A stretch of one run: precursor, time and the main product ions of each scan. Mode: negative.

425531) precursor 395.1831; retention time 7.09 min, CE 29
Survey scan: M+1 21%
<mz_values>129.8660 189.8867 206.9546 210.9631 216.9885 266.9776 280.9749 290.9845 291.9895 294.9649 302.9243 306.9387 314.9807 318.9796 320.9601 334.9776 338.9818 395.1853</mz_values>
<intensity_values>11.3 7.2 8.7 6.7 6.8 10.9 6.7 15.2 12.5 7.8 6.9 8.8 12.9 8.8 12.3 6.8 7.0 100.0</intensity_values>

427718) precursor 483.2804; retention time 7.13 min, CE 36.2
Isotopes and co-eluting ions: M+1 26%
<mz_values>137.0255 137.9082 144.1823 147.1956 169.0083 178.9833 183.0031 290.9843 302.9790 313.9756 322.9872 324.9706 328.9571 338.9786 340.9779 358.9944 399.2638 399.2859</mz_values>
<intensity_values>60.7 68.4 59.5 71.3 64.8 67.9 70.6 72.4 73.1 65.2 87.2 96.1 60.6 62.9 100.0 73.8 84.0 64.1</intensity_values>

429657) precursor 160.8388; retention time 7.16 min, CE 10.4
<mz_values>118.0173 142.9935</mz_values>
<intensity_values>86.9 100.0</intensity_values>

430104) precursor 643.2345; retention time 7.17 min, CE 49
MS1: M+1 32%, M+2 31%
<mz_values>146.8664 176.9857 194.7919 196.9957 199.1007 210.9985 227.9829 241.1174 249.0529 252.9911 284.9568 313.0208 323.0807 337.9651 352.9742 384.9779 415.9716 578.1245</mz_values>
<intensity_values>57.2 39.8 29.7 34.9 27.4 41.4 46.4 31.3 68.0 48.2 29.9 53.0 100.0 26.2 36.5 39.9 48.0 29.0</intensity_values>

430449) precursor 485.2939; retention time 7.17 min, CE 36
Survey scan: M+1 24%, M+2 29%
<mz_values>168.9723 188.9761 190.9939 199.1630 214.9792 232.9552 252.9873 272.9313 300.9397 303.9786 312.9700 315.0006 324.9529 332.2293 333.2335 368.9571 369.1680 446.9683</mz_values>
<intensity_values>66.4 56.4 55.3 54.5 57.9 94.5 55.5 59.2 63.6 65.8 84.7 100.0 59.0 72.8 55.5 65.9 77.1 54.6</intensity_values>

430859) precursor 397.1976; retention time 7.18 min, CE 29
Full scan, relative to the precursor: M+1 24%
<mz_values>128.9968 157.8532 204.9589 268.9837 279.1695 283.0949 290.9633 290.9828 294.9728 305.0249 318.9293 322.9737 330.9834 338.9923 358.9886 361.0006 378.9457 397.1963</mz_values>
<intensity_values>4.2 4.9 3.1 3.5 5.8 3.5 3.9 5.6 4.3 3.1 3.1 3.4 4.3 3.3 4.8 3.9 4.3 100.0</intensity_values>

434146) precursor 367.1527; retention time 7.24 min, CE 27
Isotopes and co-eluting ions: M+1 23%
<mz_values>167.0961 168.9903 181.0058 199.9738 266.9509 278.9469 290.9803 303.9623 306.9741 318.9797 326.9641 328.9320 328.9617 328.9781 341.9726 342.9147 346.9368 367.1535</mz_values>
<intensity_values>7.9 7.0 7.1 13.3 9.4 7.5 8.6 8.2 6.9 13.5 7.0 13.5 12.8 12.0 8.6 8.5 11.5 100.0</intensity_values>

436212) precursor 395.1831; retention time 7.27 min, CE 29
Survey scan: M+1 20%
<mz_values>113.0216 168.8994 169.9945 183.9884 189.0135 190.9940 228.9816 250.9633 268.9851 290.9794 291.0199 316.9821 328.9457 330.9945 354.9664 358.9563 378.9135 395.1861</mz_values>
<intensity_values>4.7 4.5 4.2 4.2 7.0 4.4 4.0 7.4 4.4 6.9 4.5 6.7 4.2 5.0 6.0 4.7 6.4 100.0</intensity_values>

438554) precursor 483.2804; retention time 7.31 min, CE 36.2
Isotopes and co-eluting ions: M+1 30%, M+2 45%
<mz_values>115.0617 115.0736 168.9893 190.9921 199.1664 218.0008 254.9283 266.9989 276.9780 302.9858 331.2253 340.9727 369.1770 390.9212 399.2163 399.2854 426.9623 448.2997</mz_values>
<intensity_values>57.9 100.0 43.4 36.1 41.0 32.5 42.1 35.2 44.4 36.6 78.5 49.2 38.1 40.2 36.7 87.4 33.4 92.9</intensity_values>

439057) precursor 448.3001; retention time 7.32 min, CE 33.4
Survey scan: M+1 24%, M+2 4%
<mz_values>136.8768 158.8145 211.0047 225.1680 225.1852 266.9639 284.9928 304.9588 304.9998 322.9535 331.2168 340.9886 363.1278 386.2952 387.2985 408.9722 409.9582 448.3031</mz_values>
<intensity_values>6.4 5.5 6.1 6.4 5.5 5.7 4.6 4.4 4.2 4.3 5.3 8.2 4.8 12.0 10.6 6.8 4.2 100.0</intensity_values>

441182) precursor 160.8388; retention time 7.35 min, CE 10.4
<mz_values>159.8293 160.8392 160.9671</mz_values>
<intensity_values>14.6 100.0 8.9</intensity_values>

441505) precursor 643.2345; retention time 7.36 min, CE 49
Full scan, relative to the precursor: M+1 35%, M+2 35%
<mz_values>148.8266 170.9472 177.0591 188.1630 224.0672 246.9635 263.0255 269.9602 294.9835 320.9603 326.0644 342.0389 358.9921 378.0205 419.9762 424.9775 483.1215 549.0339</mz_values>
<intensity_values>34.1 36.7 29.9 100.0 22.8 23.8 28.6 24.1 20.9 28.0 23.4 34.8 29.5 32.2 22.9 26.4 24.3 28.7</intensity_values>

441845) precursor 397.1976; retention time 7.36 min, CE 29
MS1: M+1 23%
<mz_values>108.9865 128.9928 129.0856 165.0884 165.1241 182.9874 188.9761 198.9541 240.9539 278.9759 290.9619 294.9524 309.9402 316.9716 320.9613 340.9559 378.9715 397.1959</mz_values>
<intensity_values>4.2 3.2 3.4 3.4 3.2 5.4 3.6 4.2 4.2 3.4 3.8 4.9 3.2 5.3 3.3 4.5 7.5 100.0</intensity_values>

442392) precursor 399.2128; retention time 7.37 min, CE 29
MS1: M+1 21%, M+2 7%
<mz_values>143.1102 216.9633 216.9799 256.9840 266.9767 290.9917 294.9777 301.2099 316.9832 328.9632 338.9547 338.9911 340.9111 340.9680 352.9834 378.9433 379.9691 399.2110</mz_values>
<intensity_values>2.5 3.9 2.7 4.3 3.2 2.5 3.3 2.8 3.7 5.4 3.0 3.3 2.6 6.8 2.8 3.1 3.0 100.0</intensity_values>

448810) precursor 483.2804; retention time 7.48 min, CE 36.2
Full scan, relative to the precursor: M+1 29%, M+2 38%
<mz_values>115.0589 115.0722 170.9841 329.2164 330.1836 330.9763 331.1864 331.2233 332.2034 342.9393 347.9807 362.9826 399.2069 399.2854 402.9044 448.2606 448.2995 449.2932</mz_values>
<intensity_values>63.5 95.1 29.1 38.6 29.9 32.7 40.1 100.0 34.2 36.4 30.8 35.3 67.5 63.1 32.6 65.0 83.9 36.7</intensity_values>

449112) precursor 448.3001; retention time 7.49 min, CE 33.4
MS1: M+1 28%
<mz_values>124.9944 144.8981 158.9853 225.1844 244.9757 246.9925 271.1454 276.9395 282.9948 330.2090 340.9755 341.9669 342.9642 344.9606 384.2472 386.3048 387.3048 448.3001</mz_values>
<intensity_values>5.2 3.7 4.3 16.0 4.8 6.7 3.7 4.5 5.5 4.1 3.5 3.5 5.4 3.5 3.4 14.4 10.9 100.0</intensity_values>

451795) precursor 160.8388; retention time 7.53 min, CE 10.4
<mz_values>146.2257 160.8426</mz_values>
<intensity_values>7.8 100.0</intensity_values>

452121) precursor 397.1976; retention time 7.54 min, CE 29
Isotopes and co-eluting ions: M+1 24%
<mz_values>240.9774 244.9488 269.9655 276.9911 290.9777 306.2181 308.9932 309.9728 310.9894 314.9422 326.9891 338.9805 339.9797 340.9626 350.9624 360.9890 378.9599 397.1965</mz_values>
<intensity_values>4.5 3.6 5.3 3.2 6.8 5.5 4.0 3.3 3.2 3.9 3.9 6.2 3.2 5.0 3.5 4.1 5.9 100.0</intensity_values>

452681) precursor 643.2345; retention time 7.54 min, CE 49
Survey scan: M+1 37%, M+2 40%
<mz_values>134.8844 135.0677 165.0027 211.0557 224.0569 260.9963 264.9600 281.9961 292.9792 297.0091 303.9908 319.9697 336.9623 349.9906 381.9784 400.9973 429.0003 440.9669</mz_values>
<intensity_values>84.4 65.0 62.9 100.0 51.0 62.4 52.3 72.9 58.3 55.5 54.6 50.5 62.1 64.7 61.6 74.5 61.4 53.2</intensity_values>

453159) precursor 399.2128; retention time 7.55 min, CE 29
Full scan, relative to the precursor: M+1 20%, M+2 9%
<mz_values>159.0072 252.9838 268.9826 276.9393 291.0042 300.9540 300.9881 330.9808 338.9402 340.9102 340.9808 341.0377 358.9834 360.9330 380.9441 380.9807 382.9073 399.2102</mz_values>
<intensity_values>3.0 2.7 2.6 3.7 4.7 2.6 3.1 4.2 3.1 3.6 5.6 3.1 3.2 4.6 4.3 3.9 2.6 100.0</intensity_values>

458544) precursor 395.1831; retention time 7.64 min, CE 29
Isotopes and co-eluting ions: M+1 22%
<mz_values>132.0407 161.9943 207.1224 231.0161 244.9679 260.9591 264.9850 268.9822 274.9772 283.2384 290.9690 296.9971 328.9758 356.9290 356.9470 376.9814 378.9716 395.1850</mz_values>
<intensity_values>5.5 7.5 6.1 6.9 5.3 5.3 6.0 5.8 7.1 6.7 8.0 7.9 5.4 6.4 6.2 5.3 7.6 100.0</intensity_values>

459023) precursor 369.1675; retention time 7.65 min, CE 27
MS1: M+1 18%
<mz_values>162.8330 170.9813 215.9883 260.1257 266.9478 268.9819 290.9825 292.9840 300.9885 302.9252 323.2912 328.9822 329.0278 331.0008 332.9602 348.9475 352.0088 369.1658</mz_values>
<intensity_values>2.9 4.1 4.0 3.7 5.7 5.5 9.6 3.0 3.2 4.2 3.6 10.2 3.4 3.4 5.4 3.6 3.1 100.0</intensity_values>

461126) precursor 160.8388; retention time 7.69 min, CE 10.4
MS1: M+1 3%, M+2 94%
<mz_values>114.9993 118.8961 160.8357</mz_values>
<intensity_values>13.6 17.6 100.0</intensity_values>

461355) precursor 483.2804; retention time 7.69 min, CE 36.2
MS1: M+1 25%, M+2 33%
<mz_values>112.9994 115.0516 126.9923 145.9765 245.0139 266.9247 267.9213 278.9717 306.9980 373.9080 385.9353 397.2434 399.2366 399.2825 448.2206 448.2447 448.3028 449.3068</mz_values>
<intensity_values>21.3 30.2 25.8 28.4 34.9 21.0 21.9 28.8 21.1 23.0 21.9 21.4 23.6 45.8 30.5 26.5 100.0 34.2</intensity_values>

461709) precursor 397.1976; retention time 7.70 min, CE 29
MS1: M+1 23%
<mz_values>111.0321 172.8575 216.9376 237.0060 274.9652 280.9550 284.9870 290.9843 294.9716 328.9504 328.9815 338.9553 340.9371 340.9773 355.2347 356.9542 378.9781 397.1973</mz_values>
<intensity_values>2.9 3.1 3.0 2.7 4.4 2.7 3.2 2.6 5.4 4.7 2.8 5.5 4.2 3.9 2.9 2.7 4.6 100.0</intensity_values>

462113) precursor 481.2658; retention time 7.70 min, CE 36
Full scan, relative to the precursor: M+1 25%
<mz_values>113.0200 115.0574 115.0731 142.9605 201.0112 260.9341 313.9806 316.9863 329.1400 329.2020 331.2252 352.9671 396.9706 397.2605 398.2111 399.2852 448.2486 448.3071</mz_values>
<intensity_values>55.0 61.5 50.7 39.9 24.7 28.8 26.8 24.2 23.8 100.0 73.4 24.5 25.2 75.7 27.6 33.0 41.4 64.2</intensity_values>

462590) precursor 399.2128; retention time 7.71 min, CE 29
<mz_values>131.0456 132.9832 133.1396 190.9534 215.0085 236.9934 271.0021 284.9488 290.9826 292.9474 297.0266 300.9879 302.9304 332.9929 334.9715 340.9791 380.9307 399.2099</mz_values>
<intensity_values>3.7 3.4 5.2 3.0 3.1 3.2 2.7 3.4 4.2 3.2 3.0 3.3 3.1 3.4 3.7 8.0 3.7 100.0</intensity_values>

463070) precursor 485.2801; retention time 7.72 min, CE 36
<mz_values>160.8324 290.9546 292.9523 302.9818 310.9709 317.9916 321.0123 334.9907 340.9745 344.9725 366.1793 396.9226 400.2944 425.0009 448.2793 448.3027 449.2244 449.2442</mz_values>
<intensity_values>47.9 50.2 62.2 100.0 46.9 36.7 35.8 37.4 80.2 67.3 57.6 38.9 41.1 36.1 39.8 68.0 67.0 67.5</intensity_values>

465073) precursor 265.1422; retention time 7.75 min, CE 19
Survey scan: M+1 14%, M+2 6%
<mz_values>112.9871 116.9897 164.9810 174.9635 174.9944 181.0107 187.8532 188.9868 201.8143 204.9879 205.0026 207.0016 216.9577 216.9885 221.0740 229.8716 246.9470 265.1399</mz_values>
<intensity_values>2.5 5.1 2.1 2.3 3.0 2.3 3.4 2.2 2.7 6.5 4.3 2.1 4.2 3.8 2.3 7.5 2.4 100.0</intensity_values>

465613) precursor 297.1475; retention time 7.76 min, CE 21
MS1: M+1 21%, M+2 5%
<mz_values>154.9887 166.9839 171.0058 183.0092 183.0424 184.0144 184.9814 194.9828 197.0132 198.0006 198.0344 204.9661 225.0591 228.9354 228.9565 238.9801 278.9791 297.1464</mz_values>
<intensity_values>2.8 3.3 3.1 74.9 2.6 6.1 2.9 3.4 14.0 5.5 6.9 2.9 3.0 3.9 2.6 2.7 6.8 100.0</intensity_values>

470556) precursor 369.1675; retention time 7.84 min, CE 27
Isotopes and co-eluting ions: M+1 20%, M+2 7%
<mz_values>101.9425 116.9492 146.8579 180.9853 232.9872 263.1034 294.9958 302.9312 304.9773 306.9679 310.9741 314.1844 328.9849 329.9870 330.9871 350.9344 350.9821 369.1709</mz_values>
<intensity_values>3.1 3.4 3.1 3.1 3.7 3.5 4.4 3.6 3.2 3.2 3.3 6.0 4.1 4.3 3.8 4.0 4.7 100.0</intensity_values>

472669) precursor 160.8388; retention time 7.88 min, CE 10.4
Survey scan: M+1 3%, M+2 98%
<mz_values>116.9000 118.0173 118.9885 132.9898</mz_values>
<intensity_values>11.2 20.5 100.0 80.5</intensity_values>

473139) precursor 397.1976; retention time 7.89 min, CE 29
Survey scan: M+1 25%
<mz_values>124.9795 169.0862 190.9921 199.0735 240.9756 255.0103 261.1855 297.0329 297.9817 310.9780 316.9775 319.1727 323.2161 340.8982 340.9411 340.9832 378.9246 397.2003</mz_values>
<intensity_values>8.1 6.9 6.7 6.5 5.0 6.5 5.0 5.4 6.3 4.7 4.8 6.9 4.6 5.8 8.3 7.2 5.1 100.0</intensity_values>

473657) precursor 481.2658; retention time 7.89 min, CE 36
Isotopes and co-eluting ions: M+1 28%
<mz_values>113.0018 113.0160 115.0615 115.0742 167.9913 170.9851 205.0070 220.9787 242.9852 290.9838 329.1931 329.2107 397.2244 397.2704 398.2769 399.2887 445.2805 449.2565</mz_values>
<intensity_values>69.5 78.9 57.2 86.9 36.7 49.9 41.1 36.6 51.7 52.2 59.8 73.6 44.9 100.0 40.6 46.7 50.2 36.7</intensity_values>

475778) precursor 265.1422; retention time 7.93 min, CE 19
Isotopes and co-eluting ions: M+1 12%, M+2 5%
<mz_values>110.9815 140.9933 149.0814 158.9984 168.0047 170.8915 170.9739 174.9953 178.9854 181.0001 227.8769 231.1319 240.9809 244.9429 246.9979 248.0104 265.1448</mz_values>
<intensity_values>2.8 2.8 3.5 2.2 1.4 1.0 2.4 5.0 9.7 4.5 1.4 0.5 4.1 0.6 2.4 1.3 100.0</intensity_values>

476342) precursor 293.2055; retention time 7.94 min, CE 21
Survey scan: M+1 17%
<mz_values>113.0813 169.9741 177.0739 183.0088 184.0118 195.1382 197.0197 198.0338 209.1366 211.0440 214.9925 216.9901 223.0258 225.0334 237.0648 248.9883 276.9853 277.2117</mz_values>
<intensity_values>7.2 5.4 5.2 100.0 9.6 5.6 8.1 9.3 4.7 4.6 5.9 7.9 8.3 6.6 5.6 5.7 5.1 6.0</intensity_values>

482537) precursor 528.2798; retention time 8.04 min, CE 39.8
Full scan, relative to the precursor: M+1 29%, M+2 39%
<mz_values>168.0189 168.0391 224.0376 224.0655 253.2099 254.2149 255.2031 255.2256</mz_values>
<intensity_values>2.6 3.4 2.2 6.1 100.0 19.1 2.8 5.2</intensity_values>

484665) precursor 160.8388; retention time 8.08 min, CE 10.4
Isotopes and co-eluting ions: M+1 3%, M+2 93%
<mz_values>118.0248 118.8988 143.8455 144.8814 160.8400</mz_values>
<intensity_values>15.1 13.0 18.0 10.8 100.0</intensity_values>

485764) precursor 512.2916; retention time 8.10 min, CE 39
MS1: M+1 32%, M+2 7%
<mz_values>152.9934 168.0430 224.0423 224.0685 227.1969 228.1763 228.2034 228.9794 229.1730 229.2045 239.1606 239.1971 241.1915 241.2161 315.0004 362.9427 364.9835 368.9780</mz_values>
<intensity_values>3.1 7.1 5.9 15.3 100.0 9.4 23.7 2.6 2.7 2.9 3.3 6.4 2.7 4.8 2.9 2.8 3.2 3.5</intensity_values>

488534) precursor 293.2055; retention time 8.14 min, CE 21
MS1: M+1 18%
<mz_values>119.0486 163.0412 169.9781 170.0018 171.0147 183.0090 184.0180 191.0305 197.0217 198.0336 210.0316 226.0587 226.9902 230.9556 239.0662 254.9815 266.9813 272.9908</mz_values>
<intensity_values>3.2 3.6 4.8 4.8 4.3 100.0 23.0 3.5 3.2 3.3 3.3 3.7 4.2 3.6 4.9 3.3 4.9 4.8</intensity_values>

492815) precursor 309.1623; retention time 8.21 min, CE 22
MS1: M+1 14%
<mz_values>119.0484 122.9717 149.0952 169.9681 183.0079 184.0115 197.0212 198.0021 198.0341 247.1776 247.2022 290.9817 309.1596</mz_values>
<intensity_values>3.7 2.0 16.1 2.2 100.0 10.8 15.5 2.5 5.5 2.0 2.9 2.1 28.8</intensity_values>

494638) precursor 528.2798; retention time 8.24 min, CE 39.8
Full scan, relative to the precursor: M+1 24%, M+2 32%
<mz_values>168.0422 224.0645 242.0769 253.2132 254.2156 255.2279</mz_values>
<intensity_values>2.9 6.5 2.8 100.0 14.6 2.2</intensity_values>

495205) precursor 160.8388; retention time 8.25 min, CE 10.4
<mz_values>116.9760 160.8397</mz_values>
<intensity_values>22.8 100.0</intensity_values>

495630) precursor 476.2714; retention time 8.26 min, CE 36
<mz_values>140.0094 152.9886 168.0376 224.0615 253.2122 254.2152 279.2263 280.2310</mz_values>
<intensity_values>2.8 4.7 3.7 5.0 100.0 15.8 21.8 6.1</intensity_values>

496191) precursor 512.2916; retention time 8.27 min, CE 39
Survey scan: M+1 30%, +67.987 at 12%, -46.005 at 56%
<mz_values>152.9820 152.9946 168.0373 224.0663 227.1956 228.1608 228.1789 228.2016 239.1971 241.2126 252.9878 264.9699 308.9912 340.9775 346.9678 404.0016 424.9990 452.2425</mz_values>
<intensity_values>3.8 4.2 7.2 24.3 100.0 3.9 6.3 16.0 4.0 70.8 3.9 3.2 3.1 5.4 3.4 3.9 3.7 4.1</intensity_values>

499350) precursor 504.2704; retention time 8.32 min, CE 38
<mz_values>152.9939 168.0371 224.0644 225.0743 227.1972 228.1782 228.2011 229.2048 242.0674 279.2270 280.1935 280.2326</mz_values>
<intensity_values>4.3 8.6 18.0 2.7 100.0 11.5 16.4 5.6 2.9 74.8 6.6 16.5</intensity_values>

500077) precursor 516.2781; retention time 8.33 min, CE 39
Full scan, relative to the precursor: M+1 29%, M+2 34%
<mz_values>168.0410 224.0624 241.2104 242.1856 242.2201</mz_values>
<intensity_values>3.8 7.7 100.0 7.2 19.5</intensity_values>

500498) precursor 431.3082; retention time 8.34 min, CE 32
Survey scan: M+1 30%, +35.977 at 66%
<mz_values>103.0005 116.9859 129.0918 152.9827 154.9893 170.9876 179.0058 242.9911 302.9807 318.9174 326.9850 328.9840 331.2202 332.2224 333.1764 352.9985 371.0866 431.3087</mz_values>
<intensity_values>2.8 2.9 2.5 2.4 4.7 2.6 2.8 2.8 3.1 2.8 3.5 2.6 100.0 30.3 4.0 3.3 4.8 6.8</intensity_values>

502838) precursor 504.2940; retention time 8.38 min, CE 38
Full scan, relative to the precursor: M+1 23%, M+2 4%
<mz_values>152.9949 168.0411 224.0641 227.1965 228.1688 228.1983 242.0537 242.0736 279.2289 280.2314 281.2273</mz_values>
<intensity_values>3.0 6.8 15.3 38.7 3.3 5.1 2.3 2.7 100.0 26.0 2.5</intensity_values>

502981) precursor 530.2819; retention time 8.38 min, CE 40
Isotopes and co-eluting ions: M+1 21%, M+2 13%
<mz_values>152.9737 168.0393 224.0574 225.0668 242.0777 253.2126 254.2141 255.2277 256.2299</mz_values>
<intensity_values>3.0 8.2 8.6 2.0 3.4 70.9 18.9 100.0 18.3</intensity_values>

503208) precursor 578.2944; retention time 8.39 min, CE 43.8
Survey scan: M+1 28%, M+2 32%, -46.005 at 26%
<mz_values>152.9955 154.9858 168.0104 168.0396 205.1915 224.0331 224.0652 231.2076 242.0318 242.0572 242.0791 259.2139 259.2439 303.2279 304.1828 304.2311 307.0291 384.9851</mz_values>
<intensity_values>7.3 4.2 4.2 16.1 5.6 7.6 25.1 4.7 5.2 6.1 5.0 6.2 5.7 100.0 6.7 21.1 4.1 3.4</intensity_values>

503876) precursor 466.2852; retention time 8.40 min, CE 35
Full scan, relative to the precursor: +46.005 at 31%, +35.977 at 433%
<mz_values>152.9921 168.0336 224.0612 241.2108 242.2154 243.2193 245.9744 313.2350 329.1400 331.2199 332.1682 332.1839 332.2287 340.9529 357.9312 399.8861 431.2242 431.3111</mz_values>
<intensity_values>2.9 4.8 10.1 100.0 23.9 2.7 2.7 2.6 2.4 37.7 3.6 2.6 9.3 3.5 3.6 3.2 3.4 6.6</intensity_values>

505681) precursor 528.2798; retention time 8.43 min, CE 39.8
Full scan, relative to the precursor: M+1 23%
<mz_values>152.9910 168.0398 224.0625 242.0778 253.2130 254.2123 255.2271 256.1953 256.2335 303.2310</mz_values>
<intensity_values>2.3 4.8 7.8 2.6 100.0 15.3 53.1 3.7 9.6 2.3</intensity_values>

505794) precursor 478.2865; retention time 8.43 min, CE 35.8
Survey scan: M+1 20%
<mz_values>152.9951 168.0153 168.0423 224.0600 225.0693 242.0312 242.0790 253.2105 254.1812 254.2136 255.2245 256.1937 256.2339 281.2354 328.9634 399.2015</mz_values>
<intensity_values>7.8 4.0 9.1 11.3 3.0 3.6 5.5 100.0 8.0 22.8 65.3 3.7 12.5 3.9 3.2 2.1</intensity_values>

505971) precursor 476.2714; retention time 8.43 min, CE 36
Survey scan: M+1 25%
<mz_values>139.9924 140.0096 152.9889 168.0198 168.0425 196.0000 196.0316 214.0462 224.0655 225.0634 242.0609 253.2097 254.2080 255.2252 279.2263 280.1838 280.2314 397.2694</mz_values>
<intensity_values>2.9 10.3 5.4 3.5 4.1 4.6 5.8 4.2 13.9 3.2 2.1 100.0 15.6 22.7 72.9 4.2 14.7 7.5</intensity_values>

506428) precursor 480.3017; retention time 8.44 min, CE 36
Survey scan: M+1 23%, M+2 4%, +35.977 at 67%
<mz_values>152.9937 168.0404 224.0676 255.2269 256.2280</mz_values>
<intensity_values>2.7 6.1 7.3 100.0 14.3</intensity_values>

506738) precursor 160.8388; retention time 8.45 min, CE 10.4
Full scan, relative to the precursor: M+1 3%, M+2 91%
<mz_values>113.0029 118.0265 118.9648 142.8266 142.9723 160.8386</mz_values>
<intensity_values>17.7 13.2 13.3 17.6 17.8 100.0</intensity_values>

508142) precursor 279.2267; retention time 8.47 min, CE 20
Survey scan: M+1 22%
<mz_values>138.9917 176.9954 207.0248 208.9605 216.9475 221.0281 232.9894 239.0401 240.9863 241.9333 251.0901 260.9795 262.9609 262.9844 263.0140 264.9996 265.0337 279.2280</mz_values>
<intensity_values>11.4 3.7 3.6 6.6 4.2 5.3 10.2 5.4 3.8 6.3 5.8 3.9 6.9 7.0 6.9 4.9 7.0 100.0</intensity_values>

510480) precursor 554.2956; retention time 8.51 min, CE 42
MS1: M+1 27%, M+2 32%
<mz_values>152.9897 168.0366 224.0579 279.2291 280.2321</mz_values>
<intensity_values>2.0 3.7 5.0 100.0 19.7</intensity_values>

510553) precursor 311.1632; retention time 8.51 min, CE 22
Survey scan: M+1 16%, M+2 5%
<mz_values>116.9003 119.0484 148.1776 170.0029 183.0048 183.9843 184.0134 184.9808 185.0009 186.0251 197.0156 198.0331 200.0278 212.0422 227.0182 240.0364 240.1110 311.1636</mz_values>
<intensity_values>2.8 2.7 3.1 3.5 51.5 8.3 7.3 2.7 2.0 1.6 2.5 4.4 1.8 2.3 1.5 1.7 1.5 100.0</intensity_values>

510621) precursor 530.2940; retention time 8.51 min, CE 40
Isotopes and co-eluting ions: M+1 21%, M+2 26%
<mz_values>224.0653 253.2157 255.2286 256.2332</mz_values>
<intensity_values>3.9 7.5 100.0 17.8</intensity_values>

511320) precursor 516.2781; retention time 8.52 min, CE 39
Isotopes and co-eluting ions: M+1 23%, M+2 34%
<mz_values>152.9963 168.0402 224.0648 241.2118 242.0770 242.2163 243.2209</mz_values>
<intensity_values>2.8 6.1 10.3 100.0 3.2 19.2 2.4</intensity_values>

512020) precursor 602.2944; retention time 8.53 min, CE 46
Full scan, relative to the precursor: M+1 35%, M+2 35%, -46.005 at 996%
<mz_values>108.8997 152.9666 152.9901 153.0024 168.0377 177.1581 224.0553 229.1963 242.0784 250.1876 283.2401 284.2349 285.2101 310.0081 327.2271 349.9896 364.9477 416.0026</mz_values>
<intensity_values>37.2 22.6 31.2 24.9 100.0 24.4 92.7 17.4 55.0 18.3 32.7 19.1 17.8 21.2 57.4 20.5 22.6 19.7</intensity_values>

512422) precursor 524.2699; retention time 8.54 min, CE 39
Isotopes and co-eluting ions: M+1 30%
<mz_values>140.0060 152.9703 152.9927 168.0410 196.0122 196.0362 214.0470 224.0303 224.0658 241.2104 242.0549 242.0773 242.2120 253.2116 255.2261 259.2371 283.2206 303.2249</mz_values>
<intensity_values>5.6 3.3 9.2 4.5 5.7 8.9 6.1 6.2 17.9 12.4 6.2 5.5 5.2 100.0 3.3 3.5 3.6 17.8</intensity_values>

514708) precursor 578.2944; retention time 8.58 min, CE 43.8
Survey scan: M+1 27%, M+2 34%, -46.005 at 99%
<mz_values>114.0625 118.9919 152.9723 152.9919 153.0916 168.0360 169.0329 205.1869 224.0650 225.0620 242.0372 242.0730 259.2193 303.2270 304.2296 305.2040 305.2448 306.2065</mz_values>
<intensity_values>4.3 3.3 12.2 10.0 3.7 19.1 4.9 7.4 51.3 6.1 5.9 15.4 10.2 100.0 27.8 7.9 18.4 3.7</intensity_values>

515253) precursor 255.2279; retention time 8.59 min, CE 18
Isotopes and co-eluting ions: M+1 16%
<mz_values>108.9646 132.9820 143.0139 170.9816 174.9976 176.9949 178.9853 180.9786 187.0185 188.9969 201.8348 211.1808 211.2080 214.9926 216.9879 217.0090 237.2174 238.9743</mz_values>
<intensity_values>63.5 81.0 34.3 65.5 67.7 81.3 55.8 45.4 35.6 100.0 34.9 44.6 30.8 70.9 43.4 52.9 37.2 61.2</intensity_values>

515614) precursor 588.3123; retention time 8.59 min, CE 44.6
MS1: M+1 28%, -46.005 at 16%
<mz_values>152.9917 195.0655 224.0262 224.0663 242.0557 242.0763 255.1937 255.2280 257.2246 259.2369 266.9602 300.9867 302.9838 303.1829 303.2289 304.1973 304.2318 305.2491</mz_values>
<intensity_values>25.9 16.6 9.9 57.1 14.3 8.9 11.1 16.9 10.4 25.6 9.0 11.7 9.9 22.4 100.0 9.4 26.9 12.2</intensity_values>

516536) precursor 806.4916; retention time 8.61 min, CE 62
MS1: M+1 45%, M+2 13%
<mz_values>183.0077 184.0124 311.1616 312.1664 313.1615</mz_values>
<intensity_values>13.6 3.5 100.0 28.6 6.1</intensity_values>

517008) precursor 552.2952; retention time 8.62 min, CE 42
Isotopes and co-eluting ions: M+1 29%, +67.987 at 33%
<mz_values>152.9907 168.0379 224.0642 279.2280 280.2299</mz_values>
<intensity_values>2.4 3.6 9.1 100.0 14.9</intensity_values>

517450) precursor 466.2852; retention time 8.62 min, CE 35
<mz_values>168.0405 169.0443 173.9829 186.9954 217.9753 224.0438 224.0672 241.2135 242.0766 242.1789 242.2167 266.9820 305.0020 331.1880 331.2231 331.2680 332.2226 408.9818</mz_values>
<intensity_values>2.7 2.7 3.5 3.1 3.3 4.6 3.0 100.0 3.1 9.8 14.8 4.5 4.0 16.1 35.2 3.1 8.2 3.4</intensity_values>

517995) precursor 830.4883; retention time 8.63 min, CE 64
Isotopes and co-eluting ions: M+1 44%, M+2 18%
<mz_values>183.0041 184.0188 311.1617 312.1332 312.1672 313.1586</mz_values>
<intensity_values>13.4 4.5 100.0 9.4 20.1 8.5</intensity_values>

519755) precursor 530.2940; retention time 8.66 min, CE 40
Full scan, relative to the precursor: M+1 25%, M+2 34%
<mz_values>168.0409 224.0654 255.2287 256.2310</mz_values>
<intensity_values>4.7 6.5 100.0 16.5</intensity_values>

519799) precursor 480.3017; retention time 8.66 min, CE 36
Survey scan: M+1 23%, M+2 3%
<mz_values>168.0394 224.0615 242.0751 255.2274 256.2293</mz_values>
<intensity_values>3.2 5.9 2.5 100.0 15.8</intensity_values>

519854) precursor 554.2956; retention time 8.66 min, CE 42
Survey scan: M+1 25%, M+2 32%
<mz_values>152.9925 168.0413 224.0655 279.2267 280.2256 281.2121</mz_values>
<intensity_values>2.9 5.8 15.1 100.0 16.8 3.0</intensity_values>

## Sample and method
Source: Homo sapiens
Mass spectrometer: Agilent 6550 QTOF
Study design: Case-control metabolomics of follicular fluid from women undergoing IVF, comparing women with unexplained infertility to controls whose male partners had abnormal semen parameters. Samples were analysed by HILIC and reversed-phase LC-MS/MS in positive and negative modes.
Material: follicular fluid
Method: RPLC negative mode
Clinical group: unexplained infertility
Run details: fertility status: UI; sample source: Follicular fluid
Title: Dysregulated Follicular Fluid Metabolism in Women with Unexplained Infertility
